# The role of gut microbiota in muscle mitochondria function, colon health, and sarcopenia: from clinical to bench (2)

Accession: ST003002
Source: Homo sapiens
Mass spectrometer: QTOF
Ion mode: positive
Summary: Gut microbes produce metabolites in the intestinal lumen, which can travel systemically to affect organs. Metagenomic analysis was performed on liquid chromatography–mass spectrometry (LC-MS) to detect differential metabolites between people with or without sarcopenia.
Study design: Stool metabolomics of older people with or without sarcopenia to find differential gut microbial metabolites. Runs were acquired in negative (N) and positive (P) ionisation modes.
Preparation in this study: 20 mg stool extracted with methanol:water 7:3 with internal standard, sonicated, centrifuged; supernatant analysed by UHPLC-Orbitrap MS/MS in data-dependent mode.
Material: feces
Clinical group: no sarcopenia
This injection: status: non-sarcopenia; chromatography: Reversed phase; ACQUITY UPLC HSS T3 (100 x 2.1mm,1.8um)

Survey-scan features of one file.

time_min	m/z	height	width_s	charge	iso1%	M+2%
0.68	278.952	6.2e3	2	1	17	25
0.68	139.915	1.9e3	2	-	-	-
0.68	463.011	1.8e3	2	-	-	-
0.69	376.928	7.1e3	2	1	15	30
0.69	218.943	2.2e3	3	-	-	-
0.70	136.940	4.0e4	3	1	1	9
0.70	316.920	5.3e3	3	-	-	-
0.70	414.896	2.5e3	2	-	-	-
0.70	512.873	2.4e3	2	-	-	-
0.71	332.894	2.5e4	2	1	4	21
0.71	234.917	1.7e4	2	1	4	17
0.71	528.846	6.1e3	2	-	-	-
0.71	626.823	4.8e3	2	-	-	-
0.71	430.870	2.8e3	2	-	-	-
0.71	530.845	2.2e3	2	-	-	-
0.71	610.849	2.1e3	2	-	-	-
0.71	628.821	2.1e3	2	-	-	-
0.72	223.024	1.0e4	3	-	-	-
0.72	227.115	1.8e3	3	-	-	-
0.73	296.066	1.1e4	1	-	-	-
0.74	189.160	6.7e3	2	-	-	-
0.74	328.187	3.1e3	1	-	-	-
0.74	84.081	3.1e3	2	-	-	-
0.74	147.113	2.9e3	2	-	-	-
0.74	130.087	2.8e3	2	-	-	-
0.74	146.165	2.7e3	2	-	-	-
0.74	303.155	2.1e3	2	-	-	-
0.75	72.081	1.8e3	2	-	-	-
0.76	165.131	4.3e4	2	-	-	-
0.76	188.176	5.5e3	2	-	-	-
0.76	86.097	4.4e3	2	-	-	-
0.76	112.087	1.7e3	2	-	-	-
0.77	203.087	3.6e4	3	1	4	4
0.77	145.170	4.1e3	3	-	-	-
0.77	223.024	1.7e3	2	-	-	-
0.77	200.068	1.7e3	2	-	-	-
0.78	325.200	5.3e3	3	-	-	-
0.79	136.940	5.3e3	3	-	-	-
0.79	234.917	2.3e3	2	-	-	-
0.79	332.894	2.3e3	2	-	-	-
0.80	170.058	1.3e4	2	1	5	-
0.80	235.202	8.4e3	2	1	10	-
0.80	198.090	6.5e3	2	-	-	-
0.81	104.108	8.2e4	3	1	3	-
0.81	182.058	3.0e4	2	-	-	-
0.81	146.155	2.8e4	2	1	6	-
0.81	247.202	1.7e4	2	-	-	-
0.81	301.153	2.6e3	2	-	-	-
0.81	132.138	2.0e3	3	-	-	-
0.82	303.228	5.2e4	1	1	9	-
0.82	287.245	2.3e4	2	1	11	-
0.82	291.228	1.5e4	2	-	-	-
0.82	179.147	3.8e3	3	-	-	-
0.83	144.103	5.3e4	2	1	5	-
0.83	146.118	3.0e4	4	-	-	-
0.83	130.087	1.6e4	3	1	6	-
0.83	132.102	1.3e4	3	1	5	-
0.83	141.066	1.1e4	3	-	-	-
0.83	145.134	1.1e4	4	-	-	-
0.83	84.081	7.4e3	3	1	6	-
0.83	123.055	5.6e3	3	-	-	-
0.83	118.086	4.2e3	3	-	-	-
0.83	81.045	1.8e3	3	-	-	-
0.83	128.107	1.7e3	4	-	-	-
0.84	160.134	7.3e5	4	1	6	-
0.84	86.097	1.5e4	5	-	-	-
0.84	101.060	8.3e3	4	-	-	-
0.84	155.082	5.5e3	3	-	-	-
0.84	124.040	2.0e3	2	-	-	-
0.85	230.187	1.2e4	3	1	9	-
0.85	229.155	1.7e3	3	-	-	-
0.85	439.121	1.1e4	3	1	12	15
0.85	186.087	2.1e3	2	-	-	-
0.87	165.131	4.2e4	2	1	4	-
0.88	146.165	3.7e4	2	1	5	-
0.88	182.058	4.0e3	2	-	-	-
0.89	239.026	3.1e4	4	1	14	16
0.89	161.012	8.4e3	4	1	16	13
0.89	129.139	5.0e3	2	-	-	-
0.89	129.013	4.1e3	6	-	-	-
0.89	245.233	2.6e3	3	-	-	-
0.89	112.112	2.3e3	3	-	-	-
0.90	188.176	9.5e4	2	1	5	-
0.90	255.004	2.8e4	11	1	5	6
0.90	176.989	1.8e4	11	1	4	3
0.90	112.087	7.3e3	3	1	5	-
0.90	90.007	5.6e3	6	-	-	-
0.90	156.150	5.0e3	2	-	-	-
0.90	95.061	4.6e3	3	-	-	-
0.90	145.170	4.4e3	2	-	-	-
0.90	82.495	2.3e3	6	-	-	-
0.90	121.502	1.9e3	5	-	-	-
0.90	293.161	1.8e3	3	-	-	-
0.91	246.181	3.1e4	3	1	7	-
0.91	104.108	1.6e4	4	-	-	-
0.91	202.192	1.3e4	2	1	10	-
0.91	171.150	1.1e4	3	1	8	-
0.91	100.076	5.7e3	4	1	6	-
0.92	287.245	2.8e5	3	1	11	1
0.93	249.145	2.3e3	3	-	-	-
0.94	146.118	3.6e4	4	1	5	-
0.94	213.124	4.9e3	3	1	8	-
0.94	203.150	2.2e3	2	-	-	-
0.94	169.097	1.6e3	2	-	-	-
0.95	132.138	2.4e3	2	-	-	-
0.95	72.081	8.5e4	3	1	3	-
0.95	98.097	1.9e3	3	-	-	-
0.95	183.113	1.9e3	2	-	-	-
0.96	97.995	7.0e3	12	-	-	-
0.96	301.260	3.4e3	2	1	16	-
0.96	123.092	2.4e3	5	-	-	-
0.96	137.002	2.4e3	13	-	-	-
0.96	90.483	2.3e3	12	-	-	-
0.96	227.139	2.2e3	2	-	-	-
0.96	124.039	2.0e3	4	-	-	-
0.96	131.118	1.9e3	2	-	-	-
0.96	135.091	1.8e3	4	-	-	-
0.97	58.988	2.3e3	13	-	-	-
0.98	79.022	3.8e5	13	1	1	2
0.98	251.974	4.3e3	8	1	10	-
0.99	160.134	7.6e5	4	1	6	-
0.99	123.055	1.3e4	3	1	6	-
0.99	101.060	8.4e3	4	1	6	-
1.00	141.066	1.8e4	3	1	5	-
1.00	154.097	5.7e3	3	1	8	-
1.00	81.045	4.0e3	3	-	-	-
1.00	319.259	2.4e3	2	-	-	-
1.00	192.962	1.9e3	8	-	-	-
1.00	146.155	5.2e4	3	1	6	-
1.00	63.999	2.7e3	12	-	-	-
1.01	146.118	1.1e4	3	-	-	-
1.02	179.147	8.7e3	3	1	7	-
1.03	86.097	1.8e5	3	1	3	-
1.03	145.134	5.7e4	2	-	-	-
1.03	128.107	6.9e3	2	-	-	-
1.03	149.107	4.3e3	3	1	10	-
1.04	155.082	8.5e3	3	1	6	-
1.04	137.071	2.6e3	3	-	-	-
1.04	137.107	1.8e3	8	-	-	-
1.05	167.118	1.7e3	4	-	-	-
1.06	101.004	2.4e3	14	-	-	-
1.07	139.050	3.7e3	3	1	12	-
1.07	260.197	1.8e3	8	-	-	-
1.09	168.114	1.6e4	5	1	7	-
1.09	95.061	3.2e3	11	-	-	-
1.09	200.091	2.2e3	2	-	-	-
1.09	112.087	1.9e3	6	-	-	-
1.10	230.187	6.8e4	3	1	8	1
1.10	491.246	2.7e3	7	-	-	-
1.10	189.124	2.1e3	4	-	-	-
1.12	212.140	1.0e4	4	1	9	-
1.12	188.128	4.6e3	2	-	-	-
1.12	195.113	4.3e3	4	1	10	-
1.12	150.058	3.0e3	3	-	-	-
1.12	227.139	2.3e3	6	1	15	-
1.12	219.133	2.0e3	4	-	-	-
1.13	137.046	3.8e4	2	1	4	-
1.13	136.062	2.2e4	3	-	-	-
1.13	124.040	1.9e4	3	-	-	-
1.13	144.102	8.8e3	2	1	8	-
1.13	182.081	6.4e3	4	1	12	-
1.13	224.139	5.0e3	3	1	17	-
1.13	204.135	3.5e3	3	-	-	-
1.13	231.145	3.5e3	3	1	16	-
1.13	84.081	3.3e3	4	-	-	-
1.13	203.139	3.0e3	4	-	-	-
1.13	439.121	2.7e3	4	1	17	-
1.13	200.100	2.6e3	3	-	-	-
1.13	226.108	2.3e3	3	-	-	-
1.13	212.093	1.9e3	3	-	-	-
1.13	70.065	1.9e3	4	-	-	-
1.13	244.128	1.7e3	3	-	-	-
1.13	230.113	1.7e3	8	-	-	-
1.13	235.119	1.7e3	4	-	-	-
1.14	145.134	3.0e4	2	1	7	-
1.14	423.147	4.0e3	4	1	16	-
1.14	128.107	3.7e3	3	-	-	-
1.14	254.089	3.4e3	3	1	12	-
1.14	288.198	2.9e3	4	1	15	-
1.14	165.055	2.1e3	3	-	-	-
1.15	165.131	5.7e3	6	1	8	-
1.15	186.124	2.4e3	4	-	-	-
1.15	233.150	2.1e3	4	-	-	-
1.15	258.181	1.9e3	4	-	-	-
1.15	215.103	4.2e3	2	-	-	-
1.15	203.090	3.6e3	2	1	11	-
1.15	245.160	1.7e3	4	-	-	-
1.16	176.989	6.5e3	23	1	7	4
1.16	251.975	2.3e3	8	-	-	-
1.17	153.035	1.8e4	2	1	7	-
1.17	125.040	6.7e3	3	-	-	-
1.17	97.045	3.1e3	3	-	-	-
1.17	170.061	2.5e3	3	-	-	-
1.19	159.150	3.0e5	5	1	7	-
1.19	103.123	2.1e3	5	-	-	-
1.20	86.097	1.2e5	4	1	3	-
1.20	132.102	5.6e4	3	1	4	-
1.20	142.123	1.8e4	5	1	8	-
1.20	198.160	4.7e3	5	1	12	-
1.22	226.155	1.2e4	4	1	9	-
1.22	209.128	2.0e3	6	1	19	-
1.23	229.155	1.2e4	3	1	10	-
1.23	244.129	1.8e3	4	-	-	-
1.24	142.098	4.1e4	4	1	4	-
1.24	161.008	2.3e3	4	-	-	-
1.25	166.073	2.0e4	3	1	5	-
1.25	240.087	4.2e3	4	1	15	-
1.27	217.155	1.2e4	4	1	9	-
1.29	137.046	6.3e3	4	1	5	-
1.29	189.044	4.6e3	4	-	-	-
1.30	121.065	9.9e3	6	1	9	-
1.30	138.092	2.1e3	5	-	-	-
1.30	255.170	1.8e3	5	-	-	-
1.30	173.079	4.5e4	3	1	4	-
1.30	249.064	6.4e3	3	1	9	-
1.30	231.084	5.0e3	7	1	8	10
1.30	75.044	3.3e3	4	-	-	-
1.30	57.034	2.1e3	4	-	-	-
1.30	133.086	1.9e3	4	-	-	-
1.30	151.096	1.9e3	4	-	-	-
1.33	244.202	8.9e3	4	1	12	-
1.33	185.092	2.6e3	6	1	13	-
1.39	212.102	2.4e3	6	1	15	-
1.40	123.055	7.9e3	4	1	7	-
1.42	217.155	5.2e3	8	1	12	-
1.43	86.061	4.6e3	5	-	-	-
1.44	203.139	3.8e3	5	1	10	-
1.45	185.129	3.8e3	4	1	10	-
1.45	225.121	2.6e3	5	-	-	-
1.47	140.082	2.2e3	7	-	-	-
1.48	434.189	1.2e5	6	1	12	4
1.49	182.129	2.9e4	5	1	7	-
1.49	95.061	2.9e3	7	-	-	-
1.49	112.087	2.3e3	7	-	-	-
1.54	302.207	2.0e3	6	-	-	-
1.54	643.240	3.3e3	6	1	20	-
1.54	190.945	1.9e3	4	-	-	-
1.57	124.024	2.4e3	105	-	-	-
1.58	245.161	2.6e4	5	1	9	1
1.59	121.065	3.4e3	4	-	-	-
1.59	264.090	2.8e3	4	1	14	-
1.60	155.975	4.6e3	85	-	-	-
1.62	180.102	2.0e3	6	-	-	-
1.64	114.948	7.0e3	76	-	-	-
1.64	98.976	4.8e4	132	-	-	-
1.64	273.181	1.2e4	4	1	12	-
1.64	173.961	1.0e4	62	-	-	-
1.64	214.987	2.3e3	66	-	-	-
1.65	497.162	2.0e3	9	1	15	-
1.66	481.189	3.9e4	8	1	11	2
1.66	157.018	3.1e3	132	-	-	-
1.67	260.160	3.7e3	5	1	11	-
1.67	72.938	3.1e3	65	-	-	-
1.67	246.145	1.7e3	12	-	-	-
1.68	140.002	4.9e3	142	-	-	-
1.70	268.104	7.4e4	3	1	7	1
1.70	136.062	1.3e4	3	1	6	-
1.70	203.139	7.5e3	5	1	10	-
1.70	150.055	2.9e3	4	-	-	-
1.71	170.996	3.1e3	4	-	-	-
1.71	132.102	2.9e3	6	-	-	-
1.72	219.134	3.5e3	6	1	12	-
1.74	233.149	4.5e3	5	1	9	-
1.75	319.165	2.3e3	4	1	19	-
1.79	173.166	3.4e5	5	1	6	-
1.79	86.097	2.7e4	5	1	5	-
1.79	156.139	1.3e4	5	1	8	-
1.79	103.123	2.4e3	5	-	-	-
1.81	120.081	1.1e5	4	1	5	-
1.81	166.087	7.7e4	4	1	5	-
1.81	103.055	8.3e3	4	1	9	-
1.81	131.049	3.7e3	4	1	11	-
1.81	77.039	2.3e3	4	-	-	-
1.81	107.049	2.3e3	4	-	-	-
1.81	264.054	2.1e3	4	-	-	-
1.83	260.160	3.7e3	5	1	11	-
1.85	189.124	4.5e3	4	-	-	-
1.85	158.997	3.1e3	100	-	-	-
1.85	160.076	2.6e3	4	1	12	-
1.85	191.118	2.4e3	4	-	-	-
1.85	167.056	2.0e3	4	-	-	-
1.86	162.055	1.9e3	4	-	-	-
1.87	243.134	1.9e3	7	-	-	-
1.88	233.149	7.5e3	4	1	10	-
1.88	132.102	3.6e3	6	-	-	-
1.88	643.240	3.0e3	11	1	23	-
1.88	205.097	2.7e3	5	1	13	-
1.88	309.180	2.0e3	4	1	26	-
1.89	203.139	1.2e4	4	1	9	4
1.89	261.144	1.8e3	4	-	-	-
1.91	231.084	2.3e3	4	-	-	-
1.92	281.149	1.7e3	5	-	-	-
1.93	195.113	2.5e3	3	-	-	-
1.93	293.101	1.9e3	3	1	17	-
1.93	238.119	2.0e4	3	1	10	-
1.93	277.127	1.1e4	3	1	12	-
1.93	255.145	9.3e3	3	1	11	-
1.95	180.102	4.6e3	3	1	11	-
1.95	134.097	1.9e3	3	-	-	-
1.96	100.076	4.0e4	3	1	4	-
1.96	242.113	2.7e3	3	1	15	-
1.96	282.192	1.6e3	4	-	-	-
2.01	209.092	1.7e3	4	-	-	-
2.02	481.189	6.6e4	3	1	11	2
2.02	476.233	6.1e3	3	1	16	-
2.02	497.162	3.1e3	3	1	16	-
2.02	227.102	2.7e3	4	-	-	-
2.02	156.113	2.1e3	3	-	-	-
2.03	217.105	6.4e3	3	1	7	-
2.03	182.079	5.2e3	4	1	8	-
2.03	195.122	3.7e3	3	-	-	-
2.03	160.097	2.0e3	4	-	-	-
2.03	261.145	3.8e3	4	1	15	-
2.04	243.134	3.1e3	5	1	12	-
2.05	231.170	1.7e4	6	1	10	-
2.05	242.100	6.7e3	3	1	10	4
2.05	316.223	4.1e3	4	1	14	-
2.05	196.097	2.9e3	3	-	-	-
2.06	220.118	1.6e4	3	1	9	-
2.08	393.173	1.7e3	5	1	21	-
2.08	269.186	8.4e3	3	1	13	-
2.08	293.186	2.3e3	3	1	21	-
2.11	313.187	1.5e4	3	1	11	-
2.11	295.165	2.8e3	4	1	20	-
2.13	273.192	2.2e3	4	-	-	-
2.13	271.081	6.5e3	3	1	13	-
2.14	293.063	5.1e3	3	1	13	-
2.18	231.171	3.7e4	3	1	9	1
2.18	701.282	4.6e3	5	1	22	6
2.18	312.203	8.6e3	3	-	-	-
2.18	72.081	2.3e3	6	-	-	-
2.21	111.044	2.0e3	3	-	-	-
2.22	196.144	7.8e3	3	1	10	-
2.23	254.150	1.0e4	2	1	11	-
2.23	322.201	2.8e3	3	1	16	-
2.23	229.154	2.2e3	18	1	12	-
2.23	255.134	1.7e3	5	-	-	-
2.23	237.124	3.9e3	3	1	12	-
2.23	276.132	3.5e3	3	-	-	-
2.23	308.197	2.0e3	3	-	-	-
2.24	188.066	6.4e3	3	-	-	-
2.24	245.088	2.7e3	3	-	-	-
2.24	239.175	1.7e3	3	-	-	-
2.25	185.129	2.4e3	2	-	-	-
2.27	162.055	1.8e3	3	-	-	-
2.28	187.145	1.5e5	3	1	6	-
2.28	209.126	5.4e4	3	-	-	-
2.28	145.134	2.8e4	3	1	6	-
2.28	86.097	9.8e3	4	1	4	-
2.28	128.107	8.1e3	3	1	8	-
2.28	395.262	3.1e3	2	-	-	-
2.28	225.100	2.3e3	3	-	-	-
2.29	259.177	1.6e4	3	1	9	-
2.30	259.200	3.7e3	3	1	10	-
2.31	275.110	1.7e3	3	-	-	-
2.31	105.070	1.7e3	4	-	-	-
2.34	187.180	3.7e3	3	1	13	-
2.34	255.134	2.3e3	3	-	-	-
2.35	192.095	6.2e3	3	-	-	-
2.35	193.102	3.3e3	3	1	11	-
2.35	322.202	2.6e3	2	1	23	-
2.36	210.129	6.6e3	3	1	13	-
2.36	287.197	4.9e3	3	1	13	-
2.36	245.158	2.1e3	3	-	-	-
2.37	701.281	3.0e3	6	1	24	-
2.38	188.070	9.4e3	3	1	8	-
2.38	205.097	4.8e3	4	1	14	-
2.38	261.131	2.3e4	3	1	7	-
2.38	239.149	1.5e4	3	1	8	2
2.38	277.106	2.1e3	2	-	-	-
2.38	256.176	1.7e3	3	-	-	-
2.39	425.191	2.9e3	4	1	27	-
2.40	231.170	1.1e4	3	1	12	-
2.40	72.081	1.8e3	4	-	-	-
2.40	293.160	1.8e3	4	-	-	-
2.43	196.060	1.8e3	3	-	-	-
2.43	200.047	1.1e4	3	1	9	27
2.43	154.042	8.2e3	3	1	8	30
2.44	279.207	3.6e3	3	-	-	-
2.44	309.131	1.8e3	5	-	-	-
2.46	271.081	1.4e4	3	1	10	-
2.46	293.063	1.1e4	2	1	10	-
2.46	309.037	2.8e3	3	-	-	-
2.47	181.072	3.2e3	3	-	-	-
2.47	268.165	3.0e3	3	-	-	-
2.47	249.123	1.8e3	3	1	19	-
2.49	187.181	6.6e4	3	1	7	-
2.49	86.097	4.6e3	4	-	-	-
2.49	350.232	2.6e3	3	1	18	-
2.49	170.154	1.7e3	3	-	-	-
2.51	262.192	9.3e3	3	1	15	-
2.52	303.170	4.9e3	3	1	16	-
2.53	100.076	2.9e3	3	-	-	-
2.54	351.228	1.8e3	4	1	29	-
2.55	265.155	3.8e3	4	1	15	-
2.55	264.159	2.4e3	3	-	-	-
2.57	406.233	1.8e4	4	1	16	2
2.58	280.129	4.3e3	3	1	15	-
2.61	245.186	9.1e3	3	1	11	-
2.61	350.233	2.1e3	4	-	-	-
